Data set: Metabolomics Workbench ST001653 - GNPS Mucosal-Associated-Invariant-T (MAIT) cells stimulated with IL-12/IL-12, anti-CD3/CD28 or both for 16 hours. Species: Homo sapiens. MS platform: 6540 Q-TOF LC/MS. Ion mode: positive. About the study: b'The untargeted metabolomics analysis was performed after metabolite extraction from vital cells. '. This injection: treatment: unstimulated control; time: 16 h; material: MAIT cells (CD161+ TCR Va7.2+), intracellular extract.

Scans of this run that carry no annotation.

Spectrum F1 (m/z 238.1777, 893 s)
85.893; 12 | 89.940; 15 | 90.973; 27 | 119.860; 6 | 123.147; 7 | 133.090; 21 | 133.114; 2 | 140.958; 29 | 146.915; 7 | 147.051; 85 |
147.084; 9 | 147.105; 5 | 152.114; 12 | 160.831; 16 | 183.073; 100 | 183.132; 11 | 187.807; 36 | 195.069; 28 | 199.916; 4 | 209.044; 48 |
209.116; 3 | 209.881; 20 | 209.907; 3 | 222.912; 44 | 222.952; 3 | 227.190; 25 | 238.174; 86

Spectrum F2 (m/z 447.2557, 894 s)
68.010; 8 | 75.045; 8 | 77.017; 15 | 82.943; 6 | 176.071; 3 | 199.092; 2 | 218.121; 2 | 223.093; 3 | 233.069; 7 | 277.125; 5 |
289.065; 5 | 328.794; 4 | 333.155; 3 | 336.347; 6 | 350.200; 3 | 371.128; 3 | 374.114; 3 | 381.172; 2 | 389.173; 3 | 391.165; 5 |
415.232; 43 | 416.229; 9 | 417.241; 4 | 420.724; 4 | 429.253; 11 | 431.252; 3 | 431.802; 4 | 447.254; 100

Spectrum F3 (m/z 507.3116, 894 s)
123.116; 3 | 195.118; 8 | 219.022; 7 | 235.093; 5 | 247.091; 2 | 247.126; 3 | 248.139; 4 | 288.003; 3 | 300.144; 3 | 315.079; 6 |
329.194; 6 | 347.186; 2 | 351.174; 3 | 359.206; 4 | 394.056; 6 | 394.207; 4 | 422.893; 3 | 435.230; 3 | 447.230; 5 | 451.180; 1 |
452.163; 2 | 458.810; 2 | 463.193; 6 | 491.266; 3 | 507.312; 100

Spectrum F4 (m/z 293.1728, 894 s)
68.982; 2 | 69.033; 2 | 85.064; 26 | 90.976; 19 | 121.099; 11 | 123.038; 9 | 128.049; 17 | 133.063; 5 | 149.094; 4 | 149.903; 3 |
160.128; 12 | 166.064; 2 | 167.917; 3 | 189.131; 2 | 203.101; 9 | 210.832; 8 | 222.117; 4 | 232.169; 17 | 234.149; 6 | 235.131; 17 |
236.130; 29 | 238.174; 2 | 250.211; 9 | 264.152; 6 | 265.004; 32 | 265.075; 2 | 293.171; 100

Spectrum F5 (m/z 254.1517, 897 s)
73.064; 85 | 73.098; 7 | 95.084; 59 | 95.116; 3 | 109.102; 100 | 111.043; 60 | 111.070; 8 | 128.956; 65 | 138.062; 37 | 138.090; 37 |
151.189; 14 | 170.924; 77 | 170.977; 8 | 179.138; 36 | 183.078; 17 | 190.921; 79 | 190.992; 6 | 197.011; 6 | 200.003; 4 | 208.127; 43 |
211.786; 14 | 213.006; 7 | 225.019; 29

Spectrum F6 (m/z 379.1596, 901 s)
97.914; 24 | 99.080; 38 | 103.041; 24 | 111.081; 57 | 123.118; 67 | 124.952; 22 | 134.017; 43 | 151.073; 21 | 190.015; 25 | 191.065; 21 |
195.098; 25 | 217.116; 26 | 234.863; 50 | 236.108; 46 | 238.049; 75 | 262.101; 17 | 272.152; 40 | 277.092; 30 | 278.200; 19 | 290.170; 38 |
293.173; 48 | 303.153; 39 | 305.172; 49 | 317.179; 63 | 321.253; 46 | 350.195; 35 | 360.192; 100 | 361.155; 23

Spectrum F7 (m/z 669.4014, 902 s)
128.121; 1 | 155.106; 6 | 339.093; 2 | 341.113; 2 | 378.985; 1 | 393.785; 4 | 393.825; 1 | 398.999; 1 | 399.062; 1 | 406.000; 1 |
431.285; 2 | 439.163; 1 | 495.910; 3 | 555.809; 1 | 556.036; 1 | 558.734; 5 | 562.622; 2 | 570.646; 1 | 586.989; 1 | 601.075; 1 |
611.316; 2 | 611.605; 2 | 629.807; 1 | 644.605; 1 | 669.400; 100

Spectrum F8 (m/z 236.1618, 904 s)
91.053; 88 | 91.106; 3 | 99.113; 22 | 105.066; 26 | 105.077; 10 | 140.893; 55 | 147.982; 6 | 150.052; 19 | 175.148; 26 | 177.137; 33 |
191.139; 32 | 193.200; 15 | 198.221; 100 | 199.151; 13 | 221.072; 66

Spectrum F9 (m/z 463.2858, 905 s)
80.020; 3 | 116.069; 5 | 150.090; 2 | 177.111; 10 | 192.961; 2 | 203.028; 4 | 230.111; 6 | 233.040; 2 | 233.065; 7 | 233.106; 1 |
235.089; 4 | 250.173; 3 | 279.040; 4 | 303.126; 3 | 325.088; 2 | 327.106; 2 | 329.008; 2 | 344.162; 4 | 375.172; 3 | 391.181; 2 |
417.323; 2 | 419.201; 1 | 421.304; 2 | 431.219; 4 | 443.722; 2 | 448.237; 3 | 463.284; 100

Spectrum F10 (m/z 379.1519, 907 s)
67.015; 49 | 80.946; 24 | 89.060; 100 | 123.083; 60 | 142.945; 23 | 162.071; 41 | 190.097; 21 | 193.986; 7 | 195.096; 45 | 209.077; 24 |
215.119; 38 | 268.099; 15 | 269.102; 8 | 276.191; 24 | 298.848; 38 | 298.878; 7 | 301.194; 24 | 305.135; 7 | 306.120; 30 | 317.846; 19 |
319.802; 49 | 319.852; 7 | 320.062; 16 | 321.248; 37 | 341.723; 6 | 353.103; 24 | 361.195; 24 | 377.211; 46

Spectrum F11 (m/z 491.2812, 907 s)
90.978; 7 | 140.141; 5 | 219.098; 4 | 226.954; 5 | 288.919; 3 | 296.191; 2 | 312.179; 8 | 333.134; 3 | 336.185; 10 | 339.067; 2 |
345.127; 2 | 372.214; 4 | 379.144; 3 | 379.168; 4 | 383.193; 9 | 421.894; 2 | 424.792; 6 | 426.053; 3 | 431.238; 2 | 447.132; 2 |
459.254; 41 | 460.256; 3 | 461.252; 4 | 469.255; 7 | 475.574; 6 | 477.507; 2 | 482.844; 2 | 491.280; 100

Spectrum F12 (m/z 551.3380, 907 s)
96.920; 5 | 96.940; 1 | 158.084; 5 | 278.128; 1 | 289.055; 1 | 293.172; 2 | 365.179; 2 | 382.177; 3 | 396.872; 4 | 414.749; 1 |
415.188; 3 | 434.238; 4 | 435.231; 2 | 451.305; 1 | 454.292; 5 | 471.081; 4 | 486.869; 1 | 496.081; 1 | 505.105; 1 | 511.167; 4 |
521.314; 2 | 533.083; 1 | 533.220; 2 | 533.256; 1 | 535.311; 1 | 547.004; 1 | 551.337; 100

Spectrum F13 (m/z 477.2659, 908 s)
80.947; 2 | 82.946; 6 | 226.950; 5 | 235.216; 9 | 243.166; 4 | 262.918; 4 | 272.990; 5 | 293.134; 4 | 308.766; 2 | 317.350; 1 |
320.152; 4 | 335.185; 5 | 342.885; 2 | 354.350; 2 | 364.893; 5 | 387.210; 5 | 397.812; 3 | 397.961; 8 | 419.240; 3 | 419.943; 4 |
435.199; 5 | 446.216; 6 | 456.182; 3 | 458.736; 4 | 459.250; 2 | 461.184; 4 | 468.914; 5 | 477.266; 100

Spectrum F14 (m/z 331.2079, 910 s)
81.068; 4 | 97.062; 4 | 137.056; 3 | 140.967; 2 | 151.073; 4 | 173.017; 2 | 199.131; 3 | 205.081; 1 | 222.183; 2 | 224.849; 2 |
231.871; 3 | 243.927; 1 | 264.129; 3 | 277.092; 3 | 297.176; 4 | 298.872; 1 | 301.148; 5 | 313.138; 1 | 329.367; 1 | 331.209; 100

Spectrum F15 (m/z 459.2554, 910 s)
69.032; 4 | 80.945; 1 | 89.056; 2 | 90.062; 2 | 133.083; 3 | 168.969; 3 | 173.966; 5 | 194.114; 3 | 205.123; 2 | 219.097; 2 |
233.810; 1 | 240.839; 2 | 262.920; 2 | 266.172; 1 | 287.107; 1 | 287.159; 3 | 293.129; 1 | 316.108; 2 | 366.828; 2 | 374.236; 1 |
395.436; 3 | 401.207; 2 | 416.236; 2 | 424.167; 3 | 429.190; 1 | 431.269; 3 | 444.228; 1 | 459.255; 100

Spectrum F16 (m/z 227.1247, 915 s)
71.087; 17 | 83.083; 57 | 83.107; 5 | 109.063; 79 | 109.100; 44 | 109.123; 10 | 125.105; 9 | 125.911; 58 | 134.103; 100 | 167.016; 38 |
186.215; 80 | 187.885; 6 | 188.911; 39 | 188.998; 33 | 192.831; 8 | 214.131; 19 | 227.121; 62

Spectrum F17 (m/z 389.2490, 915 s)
76.996; 5 | 80.946; 1 | 87.000; 2 | 90.974; 3 | 96.921; 1 | 99.078; 5 | 144.109; 3 | 191.103; 2 | 205.116; 2 | 235.094; 2 |
240.878; 2 | 249.252; 1 | 250.177; 3 | 251.053; 1 | 271.152; 1 | 274.860; 1 | 283.083; 2 | 305.227; 1 | 331.179; 1 | 333.175; 1 |
345.189; 1 | 353.124; 2 | 359.184; 1 | 371.182; 2 | 389.249; 100

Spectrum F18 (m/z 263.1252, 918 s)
60.078; 3 | 72.089; 21 | 74.060; 15 | 127.073; 12 | 159.027; 9 | 161.913; 12 | 176.989; 3 | 196.957; 20 | 206.080; 25 | 207.133; 13 |
215.218; 44 | 216.223; 13 | 225.074; 11 | 236.079; 5 | 263.126; 100

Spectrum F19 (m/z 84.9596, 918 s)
61.926; 100 | 83.149; 13

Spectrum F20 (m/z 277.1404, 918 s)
95.048; 42 | 101.085; 4 | 123.039; 65 | 123.092; 2 | 131.080; 3 | 134.091; 5 | 143.011; 49 | 144.911; 56 | 147.115; 35 | 150.995; 19 |
159.115; 27 | 163.072; 91 | 163.136; 4 | 175.991; 12 | 177.128; 47 | 191.068; 25 | 199.031; 14 | 221.113; 100 | 221.178; 3 | 222.115; 44 |
223.066; 17 | 223.227; 11 | 233.070; 63 | 245.116; 35 | 245.151; 4 | 277.136; 65

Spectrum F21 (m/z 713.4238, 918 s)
72.080; 3 | 78.987; 2 | 158.119; 2 | 188.102; 2 | 226.945; 2 | 236.131; 2 | 292.159; 2 | 297.090; 1 | 304.890; 1 | 394.817; 2 |
443.847; 4 | 464.888; 3 | 479.128; 2 | 509.170; 1 | 510.807; 2 | 510.865; 1 | 550.535; 1 | 554.847; 3 | 572.800; 1 | 577.882; 1 |
582.129; 1 | 599.783; 1 | 616.705; 4 | 627.624; 1 | 633.734; 1 | 657.904; 1 | 711.000; 1 | 713.427; 100

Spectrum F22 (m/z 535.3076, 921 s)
183.964; 1 | 287.085; 2 | 288.918; 3 | 295.117; 2 | 328.206; 1 | 351.077; 2 | 365.195; 1 | 369.011; 2 | 379.892; 1 | 424.922; 2 |
445.257; 1 | 454.783; 2 | 457.698; 3 | 459.182; 1 | 477.247; 1 | 478.277; 1 | 494.231; 1 | 494.339; 1 | 500.710; 1 | 503.278; 10 |
503.814; 1 | 504.285; 7 | 504.814; 1 | 505.286; 1 | 507.365; 1 | 518.951; 1 | 519.005; 1 | 535.307; 100

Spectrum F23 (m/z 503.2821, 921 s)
90.063; 3 | 103.073; 1 | 131.070; 2 | 133.085; 2 | 143.108; 3 | 178.095; 3 | 209.137; 3 | 244.161; 1 | 283.114; 2 | 301.077; 1 |
321.139; 2 | 321.879; 3 | 343.955; 1 | 346.862; 2 | 347.199; 1 | 364.992; 2 | 366.879; 2 | 373.200; 3 | 405.210; 1 | 415.009; 2 |
442.746; 3 | 457.073; 2 | 478.196; 1 | 481.925; 4 | 483.937; 3 | 489.584; 4 | 491.883; 1 | 503.281; 100

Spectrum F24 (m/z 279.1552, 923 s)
80.946; 9 | 82.943; 11 | 84.959; 13 | 99.079; 10 | 102.941; 14 | 109.100; 17 | 124.045; 13 | 135.078; 12 | 135.106; 2 | 157.014; 9 |
163.069; 35 | 168.132; 5 | 172.002; 4 | 178.882; 4 | 179.099; 8 | 189.050; 19 | 193.852; 13 | 203.103; 7 | 204.105; 4 | 220.167; 7 |
221.115; 100 | 221.178; 6 | 222.117; 5 | 223.118; 4 | 235.136; 9 | 249.112; 14 | 261.145; 42 | 279.158; 58

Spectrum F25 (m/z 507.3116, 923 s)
89.059; 6 | 90.977; 3 | 99.024; 6 | 117.089; 4 | 134.071; 5 | 224.064; 3 | 233.112; 3 | 248.095; 2 | 254.085; 3 | 293.171; 2 |
335.179; 3 | 362.841; 4 | 368.651; 5 | 369.796; 3 | 371.057; 5 | 403.211; 3 | 404.845; 3 | 419.088; 3 | 445.797; 3 | 462.128; 2 |
465.725; 5 | 466.305; 4 | 471.231; 2 | 475.291; 4 | 489.072; 4 | 491.674; 5 | 492.223; 2 | 507.313; 100

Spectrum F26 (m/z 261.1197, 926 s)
65.049; 5 | 71.932; 13 | 84.961; 100 | 93.072; 40 | 104.884; 9 | 123.079; 36 | 123.110; 4 | 141.022; 39 | 141.080; 47 | 141.117; 5 |
144.091; 52 | 156.885; 34 | 163.128; 87 | 163.162; 10 | 173.063; 9 | 186.900; 39 | 199.892; 28 | 214.210; 51

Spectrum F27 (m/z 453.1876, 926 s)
103.075; 4 | 110.959; 1 | 111.043; 1 | 124.045; 4 | 190.057; 3 | 200.997; 2 | 209.076; 1 | 262.064; 3 | 271.155; 5 | 285.130; 4 |
291.201; 3 | 306.212; 2 | 308.728; 5 | 309.171; 1 | 316.782; 1 | 343.181; 5 | 352.108; 3 | 363.190; 4 | 367.800; 2 | 373.792; 1 |
393.194; 2 | 398.162; 3 | 414.824; 2 | 421.177; 2 | 422.682; 3 | 436.739; 1 | 437.461; 2 | 453.188; 100

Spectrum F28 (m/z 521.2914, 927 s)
73.065; 8 | 80.944; 2 | 82.944; 6 | 133.085; 5 | 152.037; 14 | 199.132; 15 | 211.090; 15 | 237.048; 9 | 241.964; 3 | 285.134; 4 |
288.919; 4 | 334.961; 9 | 335.138; 2 | 359.790; 2 | 386.798; 5 | 391.089; 6 | 411.003; 5 | 434.271; 2 | 447.773; 8 | 453.177; 10 |
453.435; 2 | 455.057; 10 | 475.283; 7 | 486.788; 3 | 487.050; 3 | 489.325; 4 | 503.271; 3 | 521.291; 100

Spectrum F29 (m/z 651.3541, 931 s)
73.065; 1 | 90.974; 3 | 217.997; 2 | 244.924; 2 | 316.864; 1 | 402.056; 1 | 402.078; 1 | 419.153; 2 | 429.528; 1 | 571.296; 1 |
576.635; 1 | 578.352; 2 | 588.908; 1 | 589.212; 1 | 595.836; 1 | 620.952; 1 | 626.252; 1 | 651.354; 100

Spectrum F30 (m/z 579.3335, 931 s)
175.097; 1 | 180.843; 1 | 335.184; 2 | 364.164; 3 | 380.237; 1 | 388.194; 1 | 390.200; 3 | 391.202; 1 | 391.236; 1 | 391.307; 1 |
407.838; 1 | 419.206; 1 | 421.211; 1 | 425.120; 2 | 433.052; 2 | 436.234; 3 | 437.322; 1 | 463.269; 2 | 506.741; 2 | 516.703; 1 |
519.085; 2 | 523.040; 1 | 533.305; 1 | 537.279; 1 | 547.306; 18 | 547.768; 1 | 548.306; 1 | 579.333; 100

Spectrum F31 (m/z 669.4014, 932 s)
207.075; 1 | 209.080; 2 | 278.888; 4 | 316.236; 1 | 323.159; 1 | 330.911; 3 | 343.947; 3 | 368.877; 3 | 398.897; 3 | 410.837; 5 |
416.262; 1 | 464.192; 2 | 473.577; 1 | 498.101; 2 | 500.059; 1 | 502.879; 3 | 533.099; 2 | 543.106; 2 | 582.227; 1 | 593.816; 3 |
601.265; 2 | 629.991; 1 | 648.828; 2 | 654.839; 1 | 669.399; 100

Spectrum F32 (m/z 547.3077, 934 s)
130.122; 1 | 143.104; 1 | 181.047; 1 | 259.167; 2 | 288.921; 3 | 289.152; 2 | 316.990; 1 | 327.131; 2 | 334.031; 2 | 334.105; 2 |
336.917; 1 | 347.066; 1 | 374.814; 1 | 375.695; 1 | 437.775; 1 | 446.048; 1 | 446.167; 1 | 449.229; 3 | 457.313; 1 | 483.746; 1 |
489.222; 1 | 490.672; 1 | 527.961; 1 | 528.288; 2 | 529.652; 1 | 530.365; 1 | 533.604; 2 | 547.306; 100

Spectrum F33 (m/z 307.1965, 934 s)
84.962; 42 | 85.026; 65 | 87.043; 47 | 90.978; 33 | 98.974; 66 | 111.040; 86 | 120.887; 45 | 125.021; 57 | 158.002; 24 | 162.989; 38 |
171.111; 50 | 185.038; 31 | 189.038; 24 | 192.074; 26 | 194.887; 43 | 200.991; 82 | 201.988; 29 | 206.920; 85 | 216.005; 40 | 247.172; 100 |
249.144; 53 | 257.060; 62 | 258.052; 61 | 266.167; 27 | 277.138; 36 | 290.245; 51 | 305.220; 78 | 307.196; 89

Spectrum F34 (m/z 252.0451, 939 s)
62.982; 21 | 80.946; 4 | 82.965; 13 | 85.063; 15 | 88.976; 25 | 104.025; 20 | 104.933; 12 | 107.048; 28 | 108.082; 5 | 119.942; 18 |
122.975; 52 | 134.974; 52 | 147.986; 24 | 148.980; 15 | 149.983; 69 | 176.000; 18 | 177.123; 4 | 177.990; 14 | 183.228; 4 | 195.974; 100 |
196.979; 29 | 209.989; 41 | 210.118; 6 | 211.944; 54 | 213.946; 46 | 231.953; 9 | 235.092; 12 | 250.020; 48

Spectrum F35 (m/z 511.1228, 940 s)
84.959; 37 | 88.952; 3 | 123.040; 3 | 140.999; 2 | 158.027; 3 | 161.126; 4 | 165.085; 3 | 252.038; 11 | 270.043; 3 | 275.038; 5 |
282.063; 5 | 293.172; 4 | 298.042; 100 | 298.324; 3 | 299.043; 31 | 299.110; 4 | 300.043; 4 | 301.036; 2 | 337.204; 4 | 347.058; 2 |
359.074; 6 | 367.966; 3 | 384.866; 2 | 412.233; 3 | 429.703; 2 | 437.030; 7 | 439.151; 2 | 465.113; 3

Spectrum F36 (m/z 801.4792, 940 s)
72.081; 3 | 90.976; 1 | 344.710; 1 | 387.983; 1 | 527.138; 1 | 541.994; 2 | 651.932; 1 | 666.960; 2 | 705.421; 1 | 732.858; 1 |
735.968; 1 | 743.859; 1 | 758.284; 1 | 763.691; 1 | 786.853; 1 | 791.984; 1 | 795.820; 1 | 801.479; 100

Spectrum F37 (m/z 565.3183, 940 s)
135.001; 4 | 158.963; 3 | 206.099; 10 | 226.949; 10 | 251.911; 4 | 285.911; 5 | 291.109; 5 | 311.068; 10 | 312.060; 3 | 320.158; 3 |
333.166; 4 | 336.100; 2 | 350.893; 7 | 363.066; 6 | 380.415; 5 | 383.981; 9 | 384.832; 4 | 389.897; 5 | 427.022; 5 | 446.309; 2 |
467.152; 4 | 482.775; 7 | 509.233; 3 | 521.720; 2 | 546.044; 2 | 547.305; 5 | 547.961; 4 | 565.319; 100

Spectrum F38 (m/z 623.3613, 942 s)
80.951; 1 | 158.052; 1 | 216.918; 1 | 288.918; 1 | 347.374; 2 | 408.163; 1 | 418.874; 3 | 420.884; 2 | 444.794; 2 | 476.762; 1 |
488.993; 1 | 503.408; 1 | 531.747; 1 | 557.095; 1 | 568.338; 1 | 590.437; 1 | 591.330; 4 | 592.336; 3 | 614.909; 1 | 616.757; 1 |
620.664; 1 | 623.359; 100

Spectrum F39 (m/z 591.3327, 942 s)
97.063; 3 | 120.932; 1 | 136.059; 2 | 298.043; 2 | 318.863; 2 | 346.119; 2 | 350.119; 2 | 351.036; 2 | 351.335; 2 | 355.016; 1 |
364.162; 3 | 373.983; 2 | 376.125; 2 | 377.165; 1 | 378.892; 1 | 407.200; 1 | 407.842; 2 | 451.248; 1 | 468.946; 1 | 478.998; 1 |
504.044; 3 | 504.115; 2 | 518.013; 1 | 533.193; 3 | 535.142; 2 | 572.959; 1 | 576.262; 1 | 591.333; 100

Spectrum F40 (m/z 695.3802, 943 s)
143.915; 1 | 173.115; 2 | 176.132; 8 | 301.253; 1 | 331.017; 2 | 340.073; 2 | 342.957; 3 | 347.953; 2 | 358.050; 1 | 411.022; 2 |
412.079; 2 | 424.127; 6 | 424.893; 3 | 469.361; 1 | 486.203; 3 | 575.607; 1 | 597.116; 1 | 628.985; 3 | 629.307; 2 | 639.384; 3 |
640.382; 2 | 660.111; 3 | 678.471; 1 | 680.180; 2 | 681.921; 4 | 683.447; 1 | 693.716; 1 | 695.380; 100

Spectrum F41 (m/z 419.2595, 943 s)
86.100; 4 | 90.975; 8 | 125.097; 4 | 169.019; 6 | 201.008; 4 | 216.089; 2 | 226.947; 2 | 278.031; 6 | 279.122; 2 | 282.117; 2 |
301.985; 1 | 305.117; 3 | 317.021; 2 | 326.073; 3 | 342.039; 1 | 359.137; 2 | 360.104; 7 | 361.151; 2 | 388.740; 1 | 394.190; 2 |
404.155; 2 | 404.236; 3 | 419.260; 100

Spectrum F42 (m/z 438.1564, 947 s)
72.079; 3 | 77.038; 3 | 140.016; 3 | 140.999; 12 | 142.009; 3 | 158.027; 21 | 169.012; 4 | 179.997; 4 | 197.045; 8 | 198.041; 4 |
214.089; 14 | 215.092; 3 | 225.075; 19 | 226.075; 12 | 304.085; 2 | 332.117; 34 | 333.115; 11 | 337.015; 28 | 338.016; 4 | 339.015; 4 |
393.077; 100 | 393.156; 3 | 394.080; 34 | 395.075; 26 | 396.075; 5 | 397.078; 3

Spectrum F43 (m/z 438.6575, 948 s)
72.081; 5 | 77.038; 3 | 141.001; 6 | 158.027; 18 | 159.028; 2 | 197.042; 12 | 198.007; 2 | 198.043; 3 | 214.089; 17 | 225.074; 29 |
226.075; 13 | 227.070; 5 | 236.061; 3 | 304.084; 3 | 305.086; 3 | 332.117; 45 | 333.118; 5 | 337.016; 14 | 338.016; 6 | 339.012; 8 |
340.011; 3 | 393.078; 100 | 394.080; 37 | 395.077; 28 | 396.080; 8 | 411.090; 3

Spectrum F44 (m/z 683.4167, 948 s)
90.977; 4 | 260.009; 3 | 312.263; 2 | 338.989; 1 | 356.906; 1 | 380.112; 2 | 386.914; 2 | 420.875; 2 | 457.747; 3 | 482.063; 1 |
544.130; 1 | 550.127; 2 | 569.281; 1 | 576.182; 3 | 589.882; 3 | 597.953; 1 | 599.871; 2 | 607.714; 2 | 615.339; 1 | 616.011; 1 |
624.007; 1 | 637.279; 2 | 640.183; 2 | 647.961; 2 | 683.416; 100

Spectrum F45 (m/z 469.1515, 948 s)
90.976; 13 | 103.073; 8 | 111.969; 5 | 119.085; 5 | 138.004; 6 | 140.015; 35 | 158.027; 6 | 225.098; 6 | 228.999; 8 | 237.951; 8 |
257.036; 7 | 257.210; 4 | 264.851; 4 | 275.086; 5 | 288.148; 11 | 298.131; 10 | 299.072; 10 | 299.984; 6 | 300.076; 4 | 364.075; 16 |
393.074; 8 | 393.247; 4 | 397.203; 6 | 451.128; 100 | 451.747; 4 | 452.128; 33 | 453.137; 15 | 456.998; 4

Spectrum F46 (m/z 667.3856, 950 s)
90.976; 4 | 199.073; 2 | 288.144; 1 | 289.160; 3 | 312.001; 4 | 359.790; 1 | 397.187; 3 | 441.794; 1 | 455.030; 1 | 455.052; 1 |
456.147; 1 | 532.985; 2 | 543.542; 1 | 553.720; 1 | 557.330; 1 | 564.749; 2 | 601.315; 1 | 602.785; 1 | 606.017; 1 | 614.905; 2 |
615.250; 1 | 622.894; 1 | 632.247; 1 | 635.359; 5 | 641.579; 2 | 664.650; 1 | 667.384; 100

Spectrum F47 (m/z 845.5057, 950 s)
158.962; 3 | 216.924; 9 | 266.170; 2 | 325.101; 5 | 373.011; 1 | 561.089; 2 | 568.822; 3 | 573.776; 1 | 578.108; 3 | 603.655; 1 |
701.415; 2 | 702.726; 2 | 710.626; 1 | 713.655; 5 | 717.677; 2 | 720.591; 1 | 743.208; 1 | 746.267; 1 | 749.767; 3 | 754.154; 4 |
785.047; 1 | 801.057; 5 | 801.911; 1 | 821.196; 4 | 825.391; 2 | 829.666; 1 | 829.985; 2 | 845.505; 100

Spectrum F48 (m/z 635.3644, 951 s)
74.885; 1 | 161.019; 2 | 190.056; 3 | 226.951; 3 | 232.073; 1 | 240.190; 6 | 240.233; 1 | 288.922; 2 | 305.152; 2 | 307.050; 1 |
382.973; 1 | 394.108; 1 | 417.081; 1 | 430.905; 1 | 431.782; 1 | 431.841; 4 | 475.382; 1 | 484.013; 1 | 501.732; 1 | 537.285; 2 |
540.134; 1 | 546.990; 3 | 570.049; 2 | 591.114; 1 | 594.027; 1 | 600.591; 1 | 600.900; 1 | 635.361; 100

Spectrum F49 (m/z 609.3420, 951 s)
166.060; 6 | 233.066; 5 | 336.924; 5 | 340.853; 7 | 397.966; 12 | 400.195; 7 | 406.842; 3 | 430.793; 3 | 440.390; 2 | 446.989; 5 |
450.247; 5 | 458.246; 3 | 462.868; 3 | 463.763; 3 | 476.862; 2 | 492.264; 8 | 521.238; 2 | 529.858; 8 | 535.559; 3 | 543.010; 8 |
553.720; 2 | 555.941; 2 | 556.236; 2 | 564.073; 6 | 573.892; 2 | 593.222; 4 | 594.301; 2 | 609.343; 100

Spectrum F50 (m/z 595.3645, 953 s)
80.947; 2 | 123.039; 3 | 200.133; 4 | 277.075; 6 | 338.233; 3 | 349.193; 2 | 382.016; 4 | 383.026; 1 | 385.095; 3 | 394.836; 2 |
395.103; 2 | 418.126; 2 | 461.819; 2 | 481.850; 1 | 491.367; 5 | 494.264; 3 | 529.307; 3 | 533.331; 2 | 537.212; 2 | 537.300; 2 |
552.395; 2 | 560.605; 1 | 566.300; 1 | 571.982; 1 | 572.307; 2 | 579.188; 2 | 579.315; 1 | 595.366; 100

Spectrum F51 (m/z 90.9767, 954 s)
61.929; 14 | 83.937; 100 | 89.075; 65
